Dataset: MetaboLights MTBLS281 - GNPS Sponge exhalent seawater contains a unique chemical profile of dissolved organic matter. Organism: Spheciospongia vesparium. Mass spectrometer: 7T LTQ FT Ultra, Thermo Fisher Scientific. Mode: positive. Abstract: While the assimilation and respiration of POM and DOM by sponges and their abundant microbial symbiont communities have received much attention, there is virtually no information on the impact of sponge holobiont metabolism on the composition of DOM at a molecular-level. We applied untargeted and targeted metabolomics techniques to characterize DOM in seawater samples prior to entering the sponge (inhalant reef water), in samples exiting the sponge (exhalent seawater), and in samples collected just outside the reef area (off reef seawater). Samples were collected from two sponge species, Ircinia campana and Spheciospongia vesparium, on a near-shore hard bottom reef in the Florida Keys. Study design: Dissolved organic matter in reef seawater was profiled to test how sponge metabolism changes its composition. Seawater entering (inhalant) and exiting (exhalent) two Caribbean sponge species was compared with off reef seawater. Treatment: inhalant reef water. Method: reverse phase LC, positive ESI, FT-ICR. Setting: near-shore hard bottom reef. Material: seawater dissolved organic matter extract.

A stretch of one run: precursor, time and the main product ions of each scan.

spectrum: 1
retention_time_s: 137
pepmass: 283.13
* [197.1089] 4
* [205.1283] 4
* [207.0892] 4
* [220.0729] 3
* [221.1059] 11
* [222.1126] 5
* [223.0893] 18
* [224.1158] 7
* [237.0479] 20
* [238.1158] 9
* [239.1014] 14
* [247.1145] 12
* [253.2184] 3
* [255.1572] 5
* [264.1266] 18
* [265.0778] 100
* [266.0219] 20
* [283.1289] 26

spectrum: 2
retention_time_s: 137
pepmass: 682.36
* [314.2664] 10
* [420.1360] 6
* [458.2617] 8
* [459.4374] 9
* [534.2664] 6
* [551.9998] 8
* [594.1354] 9
* [595.5510] 7
* [609.4095] 6
* [638.2324] 26
* [639.2098] 7
* [646.1631] 17
* [646.9727] 10
* [650.5583] 12
* [663.7433] 13
* [664.2466] 100
* [665.2066] 28
* [672.9869] 15

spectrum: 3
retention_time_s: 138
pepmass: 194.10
* [83.9703] 13
* [110.1503] 4
* [135.1402] 8
* [138.0629] 43
* [148.0018] 23
* [148.9834] 5
* [150.1515] 17
* [150.9969] 10
* [152.0545] 9
* [152.9280] 8
* [162.0451] 5
* [163.0193] 21
* [164.2052] 5
* [165.0844] 5
* [166.1318] 17
* [176.0248] 100
* [176.9753] 16
* [178.9460] 12

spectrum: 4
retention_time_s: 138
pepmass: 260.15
* [115.8824] 10
* [156.0586] 11
* [174.1095] 7
* [188.1558] 8
* [199.2162] 5
* [200.1679] 17
* [201.0403] 11
* [202.1009] 8
* [214.0722] 19
* [216.1696] 10
* [217.0169] 7
* [224.0531] 11
* [230.9913] 6
* [241.1113] 21
* [242.0826] 97
* [243.0712] 16
* [245.0853] 100
* [250.9640] 8

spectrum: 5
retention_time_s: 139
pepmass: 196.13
* [95.9893] 5
* [123.0182] 3
* [125.8889] 3
* [133.1265] 3
* [134.0646] 4
* [135.1221] 3
* [135.9943] 33
* [137.1010] 3
* [137.9435] 4
* [149.9681] 32
* [150.9432] 3
* [151.9589] 17
* [153.9694] 11
* [168.0853] 7
* [177.9675] 100
* [178.9514] 11
* [181.0953] 7
* [186.8927] 4

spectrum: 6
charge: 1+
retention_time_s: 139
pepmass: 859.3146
* [498.9218] 10
* [587.9797] 8
* [613.4417] 7
* [664.3109] 7
* [669.2411] 8
* [760.2533] 7
* [779.4034] 6
* [787.4423] 7
* [794.4069] 11
* [797.2267] 14
* [805.6955] 7
* [814.9989] 8
* [815.5159] 6
* [820.5535] 9
* [839.0065] 8
* [841.0123] 100
* [842.6716] 10
* [847.7171] 20

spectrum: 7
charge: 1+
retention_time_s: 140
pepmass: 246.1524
* [122.9856] 9
* [128.9648] 9
* [134.9986] 36
* [137.1689] 9
* [140.0570] 20
* [154.1173] 32
* [163.1189] 10
* [181.0590] 32
* [183.0712] 22
* [185.1103] 20
* [198.0606] 33
* [200.0853] 29
* [211.1844] 10
* [214.0332] 23
* [218.2175] 11
* [228.0809] 100
* [229.0581] 56
* [237.2637] 11

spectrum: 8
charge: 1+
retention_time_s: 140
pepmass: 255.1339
* [155.0503] 4
* [165.9877] 10
* [180.9915] 6
* [183.0013] 4
* [193.0590] 4
* [194.0712] 26
* [195.0325] 31
* [196.0432] 18
* [208.0518] 4
* [209.0322] 17
* [210.0604] 9
* [211.0296] 8
* [219.0948] 8
* [222.9716] 3
* [227.0813] 4
* [236.1071] 16
* [237.0576] 100
* [238.0709] 18

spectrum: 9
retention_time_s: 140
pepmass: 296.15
* [207.0271] 3
* [208.1374] 3
* [222.0936] 3
* [223.0549] 4
* [232.2155] 4
* [234.1713] 7
* [236.0184] 11
* [237.2150] 5
* [250.0705] 16
* [251.1393] 6
* [252.1250] 20
* [253.2262] 3
* [260.1859] 15
* [268.1804] 5
* [277.2285] 11
* [278.0944] 100
* [279.1057] 17
* [286.9987] 4

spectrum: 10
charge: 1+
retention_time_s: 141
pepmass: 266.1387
* [160.9508] 5
* [178.0115] 5
* [189.0193] 11
* [191.9860] 5
* [194.1072] 8
* [202.0808] 6
* [203.9890] 9
* [206.0843] 22
* [207.0261] 4
* [212.0249] 4
* [220.0490] 20
* [221.0710] 5
* [222.0694] 16
* [230.0013] 18
* [238.2476] 6
* [248.0974] 100
* [249.0436] 17
* [266.1393] 42

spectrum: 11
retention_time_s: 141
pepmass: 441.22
* [325.1599] 4
* [368.1359] 4
* [369.2021] 5
* [378.1139] 6
* [379.1184] 9
* [380.1198] 7
* [381.1253] 8
* [395.1071] 11
* [396.1199] 3
* [397.1280] 18
* [398.2179] 7
* [405.1622] 18
* [406.1802] 6
* [413.1731] 3
* [422.1449] 5
* [423.0970] 100
* [424.1253] 40
* [424.9179] 3

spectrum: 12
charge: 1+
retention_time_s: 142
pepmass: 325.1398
* [209.1225] 2
* [212.1059] 4
* [261.2158] 4
* [263.2055] 9
* [264.1223] 4
* [265.0471] 6
* [266.2127] 4
* [268.1745] 57
* [269.0957] 29
* [279.1230] 19
* [280.1003] 6
* [281.1379] 14
* [282.1704] 3
* [289.1228] 10
* [295.0622] 3
* [297.1327] 7
* [307.0115] 100
* [308.1221] 21

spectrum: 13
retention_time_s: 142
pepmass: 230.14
* [83.9439] 2
* [144.0242] 5
* [155.9786] 4
* [168.0365] 3
* [170.0561] 100
* [174.1626] 2
* [184.1232] 7
* [185.0603] 6
* [186.1308] 4
* [187.1211] 2
* [188.0508] 4
* [193.9696] 10
* [198.0036] 3
* [202.1339] 8
* [212.0674] 83
* [213.0274] 9
* [215.2345] 3
* [220.9535] 5

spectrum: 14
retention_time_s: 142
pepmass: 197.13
* [111.0052] 6
* [122.9360] 6
* [124.0938] 4
* [124.9537] 5
* [134.9011] 5
* [136.9077] 12
* [138.9595] 6
* [141.0298] 10
* [150.9943] 18
* [151.9956] 25
* [153.1730] 6
* [155.0663] 20
* [161.0266] 10
* [169.0783] 29
* [178.1860] 7
* [179.0597] 100
* [179.9569] 15
* [197.1270] 83

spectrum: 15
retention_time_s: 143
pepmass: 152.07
* [82.8744] 41
* [83.9786] 3
* [88.9086] 2
* [90.9901] 3
* [96.0124] 6
* [97.9522] 3
* [106.9681] 3
* [108.9899] 10
* [109.9298] 100
* [110.9678] 37
* [122.0295] 2
* [123.9627] 38
* [124.9781] 13
* [133.9259] 59
* [134.9204] 18
* [143.0713] 7

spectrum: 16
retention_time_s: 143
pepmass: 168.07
* [97.9624] 3
* [107.9216] 4
* [122.0676] 4
* [123.9310] 5
* [125.9349] 100
* [139.9526] 6
* [149.9887] 62
* [150.9160] 4

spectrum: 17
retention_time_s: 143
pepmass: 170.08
* [93.9036] 4
* [109.9378] 10
* [110.9415] 6
* [111.9447] 3
* [123.9721] 10
* [124.9294] 3
* [126.0717] 4
* [127.9886] 27
* [142.0798] 6
* [152.0731] 100
* [152.9621] 6
* [161.0360] 5

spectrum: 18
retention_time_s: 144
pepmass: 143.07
* [70.9296] 4
* [80.9635] 2
* [85.0008] 4
* [87.0462] 3
* [96.9526] 19
* [98.9263] 6
* [100.0248] 3
* [100.9515] 8
* [109.9842] 2
* [110.9051] 35
* [112.9559] 4
* [114.8832] 16
* [115.9588] 4
* [124.8535] 100
* [126.0865] 10

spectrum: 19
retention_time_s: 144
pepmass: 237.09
* [145.9221] 100
* [165.1520] 4
* [174.9919] 4
* [176.1587] 3
* [177.0518] 7
* [178.0193] 3
* [178.9277] 3
* [190.9868] 16
* [192.0604] 4
* [193.0439] 10
* [195.0691] 3
* [201.1852] 4
* [207.1469] 2
* [209.0725] 7
* [218.0271] 2
* [219.0432] 82
* [220.0667] 9
* [227.7766] 3

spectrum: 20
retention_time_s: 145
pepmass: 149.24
* [83.0792] 7
* [87.9468] 4
* [93.0445] 20
* [104.0736] 11
* [107.0613] 35
* [108.0129] 20
* [117.0017] 4
* [118.9540] 4
* [119.8741] 4
* [121.0263] 100
* [126.1206] 5
* [130.9873] 68
* [131.8362] 40
* [140.0583] 18

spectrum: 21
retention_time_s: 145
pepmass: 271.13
* [195.1694] 3
* [197.1806] 7
* [209.1714] 8
* [210.0510] 10
* [211.0370] 13
* [212.1680] 5
* [213.1820] 3
* [225.1048] 17
* [226.1593] 4
* [227.0486] 12
* [229.0279] 6
* [235.1631] 9
* [239.1661] 4
* [243.1013] 7
* [252.1241] 7
* [253.0206] 100
* [254.0760] 17
* [261.7844] 8

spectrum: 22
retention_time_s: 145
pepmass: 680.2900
* [257.1094] 5
* [377.1873] 8
* [492.2234] 7
* [600.0479] 6
* [601.1512] 9
* [609.1121] 7
* [616.3372] 9
* [619.2731] 7
* [625.4167] 11
* [626.3676] 11
* [635.2568] 9
* [636.0637] 14
* [637.0829] 16
* [640.1466] 6
* [644.2565] 13
* [662.1730] 100
* [663.2827] 15
* [671.1626] 14

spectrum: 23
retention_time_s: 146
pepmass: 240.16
* [114.1066] 3
* [148.1804] 7
* [162.0782] 6
* [166.0207] 4
* [176.0123] 3
* [178.0502] 7
* [180.0886] 13
* [181.0954] 8
* [182.0229] 3
* [194.0820] 15
* [195.0213] 5
* [196.1301] 8
* [198.0286] 4
* [204.1365] 8
* [208.0816] 7
* [212.0358] 5
* [222.0563] 100
* [223.0329] 11

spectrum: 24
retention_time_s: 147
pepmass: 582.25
* [449.2977] 3
* [494.1741] 4
* [502.2320] 4
* [510.1868] 5
* [520.1915] 9
* [521.1649] 5
* [536.0261] 5
* [537.0069] 6
* [538.0997] 12
* [538.8795] 10
* [546.1394] 17
* [547.1267] 6
* [550.1941] 5
* [551.1271] 6
* [562.9763] 6
* [564.1695] 100
* [565.0369] 45
* [566.0114] 4

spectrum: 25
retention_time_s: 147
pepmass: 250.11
* [176.1313] 4
* [188.1451] 10
* [189.0591] 4
* [190.0930] 11
* [190.9785] 8
* [192.1277] 5
* [204.1936] 22
* [205.0499] 11
* [206.0814] 14
* [206.9942] 5
* [208.0559] 5
* [214.2100] 5
* [221.1288] 4
* [222.0694] 8
* [231.1049] 18
* [232.0957] 100
* [233.0836] 14
* [241.2867] 5

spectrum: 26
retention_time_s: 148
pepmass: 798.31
* [399.2007] 11
* [603.1568] 11
* [622.6356] 11
* [625.9491] 13
* [668.1002] 49
* [697.2325] 10
* [718.2219] 18
* [731.1369] 34
* [734.3448] 10
* [736.3268] 41
* [754.3232] 45
* [762.4300] 19
* [763.3583] 11
* [766.4488] 13
* [775.1833] 10
* [780.1874] 100
* [781.2744] 46
* [798.3165] 25

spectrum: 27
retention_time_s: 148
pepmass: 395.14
* [146.1279] 3
* [166.0618] 6
* [263.0348] 3
* [307.1436] 3
* [332.0934] 3
* [333.1367] 8
* [334.0742] 4
* [334.9322] 8
* [336.1800] 4
* [340.9990] 3
* [349.1370] 14
* [350.1015] 8
* [351.1574] 16
* [358.9878] 15
* [360.0886] 5
* [367.2409] 6
* [377.0911] 100
* [378.1192] 34

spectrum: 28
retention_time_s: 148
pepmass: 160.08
* [86.0584] 2
* [88.0429] 4
* [96.0480] 3
* [100.0367] 17
* [100.8965] 6
* [114.0141] 39
* [114.8498] 3
* [116.8887] 3
* [117.9625] 28
* [127.9938] 14
* [132.0466] 22
* [133.1355] 4
* [141.9448] 100
* [142.9716] 18
* [145.0543] 5

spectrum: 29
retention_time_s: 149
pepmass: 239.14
* [139.0241] 2
* [165.0476] 3
* [167.1187] 3
* [175.0753] 2
* [179.0646] 7
* [180.0370] 4
* [181.1652] 3
* [193.0170] 11
* [193.9167] 3
* [195.0692] 9
* [196.0949] 2
* [197.1701] 4
* [202.9940] 6
* [207.0766] 2
* [211.0782] 5
* [221.0112] 100
* [222.0079] 14

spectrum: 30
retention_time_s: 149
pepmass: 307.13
* [177.0730] 10
* [178.1431] 10
* [203.0683] 10
* [243.1623] 8
* [245.0796] 11
* [246.1831] 9
* [247.0093] 11
* [248.0774] 8
* [260.1196] 7
* [261.0156] 11
* [262.1172] 14
* [263.0941] 21
* [264.1058] 7
* [271.0586] 15
* [279.0998] 9
* [288.0929] 28
* [289.0003] 100
* [290.1143] 33
